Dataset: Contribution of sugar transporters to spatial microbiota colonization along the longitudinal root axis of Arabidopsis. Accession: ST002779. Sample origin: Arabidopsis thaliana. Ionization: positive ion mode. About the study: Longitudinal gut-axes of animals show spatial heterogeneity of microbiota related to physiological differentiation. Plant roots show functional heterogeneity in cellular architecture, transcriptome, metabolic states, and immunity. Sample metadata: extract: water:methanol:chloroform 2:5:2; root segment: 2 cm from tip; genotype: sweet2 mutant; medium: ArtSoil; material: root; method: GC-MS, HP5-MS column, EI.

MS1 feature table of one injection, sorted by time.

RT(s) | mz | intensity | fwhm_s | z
976 | 579.2 | 1.6e3 | 2 | 1
976 | 267.0 | 1.3e4 | 2 | 1
976 | 401.0 | 1.3e4 | 2 | 1
976 | 325.0 | 7.7e3 | 2 | 1
976 | 417.0 | 5.8e3 | 2 | 1
976 | 339.0 | 4.6e3 | 1 | 1
976 | 489.1 | 4.0e3 | 2 | -
976 | 577.2 | 3.7e3 | 2 | 1
976 | 475.0 | 3.3e3 | 2 | 1
976 | 385.0 | 3.0e3 | 2 | 1
976 | 400.0 | 2.8e3 | 2 | -
976 | 250.9 | 2.6e3 | 2 | -
976 | 248.9 | 2.5e3 | 2 | -
976 | 459.0 | 2.5e3 | 2 | 1
976 | 490.0 | 2.2e3 | 2 | -
976 | 280.0 | 1.9e3 | 2 | -
976 | 491.1 | 1.6e3 | 2 | 1
976 | 326.9 | 1.2e4 | 2 | 1
976 | 461.0 | 6.4e3 | 2 | -
976 | 505.1 | 6.2e3 | 2 | 1
976 | 399.0 | 6.0e3 | 2 | -
976 | 535.0 | 5.0e3 | 2 | 1
976 | 279.0 | 4.3e3 | 2 | -
976 | 461.9 | 3.3e3 | 2 | -
976 | 462.9 | 2.4e3 | 2 | 1
976 | 533.0 | 2.1e3 | 2 | -
976 | 87.0 | 1.8e3 | 3 | -
976 | 537.0 | 1.8e3 | 2 | 1
976 | 519.0 | 1.7e3 | 2 | 1
976 | 232.1 | 2.0e3 | 2 | -
977 | 131.0 | 1.1e4 | 4 | -
981 | 132.0 | 3.5e3 | 2 | -
981 | 129.0 | 2.9e3 | 2 | -
982 | 117.0 | 5.6e3 | 2 | 1
982 | 327.2 | 5.4e3 | 2 | 1
982 | 145.0 | 1.7e3 | 2 | -
986 | 205.1 | 8.4e3 | 2 | 1
986 | 103.0 | 4.5e3 | 3 | -
986 | 157.0 | 2.4e3 | 2 | -
986 | 83.0 | 2.0e3 | 2 | -
986 | 217.0 | 6.1e3 | 2 | 1
986 | 97.0 | 2.2e3 | 3 | -
986 | 262.1 | 2.0e3 | 2 | -
986 | 229.1 | 1.7e3 | 2 | -
987 | 327.3 | 1.4e4 | 2 | 1
987 | 89.0 | 1.7e3 | 3 | -
988 | 290.1 | 2.4e3 | 2 | 1
990 | 316.0 | 1.6e3 | 2 | -
993 | 204.0 | 1.8e3 | 3 | -
993 | 221.0 | 2.5e3 | 3 | -
995 | 83.0 | 1.8e3 | 3 | -
995 | 155.0 | 3.0e3 | 2 | -
995 | 97.0 | 2.8e3 | 2 | -
995 | 111.1 | 2.3e3 | 2 | -
996 | 157.1 | 7.1e3 | 2 | 1
996 | 126.0 | 4.9e3 | 3 | -
996 | 139.0 | 4.1e3 | 2 | 1
996 | 229.1 | 2.3e3 | 2 | -
996 | 205.0 | 2.5e3 | 5 | 1
998 | 319.1 | 3.3e3 | 4 | 1
999 | 257.2 | 3.0e3 | 2 | 1
999 | 239.1 | 2.0e3 | 1 | -
999 | 129.0 | 2.2e3 | 3 | -
1001 | 355.0 | 1.7e3 | 4 | -
1001 | 295.1 | 5.4e3 | 2 | 1
1001 | 369.1 | 3.1e3 | 2 | 1
1001 | 221.0 | 9.8e3 | 2 | 1
1002 | 126.0 | 6.3e3 | 3 | -
1002 | 97.0 | 4.6e3 | 2 | -
1002 | 231.1 | 2.3e3 | 2 | -
1002 | 125.1 | 2.0e3 | 2 | -
1002 | 215.1 | 1.7e3 | 3 | -
1002 | 157.1 | 1.0e4 | 2 | 1
1002 | 139.1 | 5.5e3 | 2 | 1
1002 | 155.1 | 4.9e3 | 2 | -
1002 | 229.1 | 3.7e3 | 2 | 1
1002 | 111.0 | 3.4e3 | 2 | -
1002 | 83.0 | 3.3e3 | 3 | -
1002 | 143.0 | 2.2e3 | 3 | -
1002 | 113.0 | 1.8e3 | 2 | -
1002 | 247.1 | 1.7e3 | 3 | 1
1002 | 201.1 | 1.7e3 | 2 | -
1002 | 101.0 | 1.8e3 | 2 | -
1005 | 218.0 | 1.8e3 | 4 | -
1007 | 221.0 | 3.1e3 | 2 | -
1012 | 157.1 | 9.0e3 | 2 | 1
1012 | 121.1 | 6.5e3 | 2 | -
1012 | 108.1 | 4.9e3 | 2 | -
1012 | 155.1 | 4.3e3 | 2 | -
1012 | 151.1 | 2.9e3 | 2 | -
1012 | 179.1 | 1.8e3 | 2 | -
1012 | 213.1 | 1.6e3 | 2 | -
1012 | 95.1 | 1.4e4 | 2 | -
1012 | 262.2 | 1.3e4 | 2 | 1
1012 | 96.1 | 9.8e3 | 2 | -
1012 | 82.1 | 9.1e3 | 2 | -
1012 | 150.1 | 8.7e3 | 2 | -
1012 | 109.1 | 8.4e3 | 2 | -
1012 | 97.1 | 8.0e3 | 2 | -
1012 | 135.0 | 8.0e3 | 2 | -
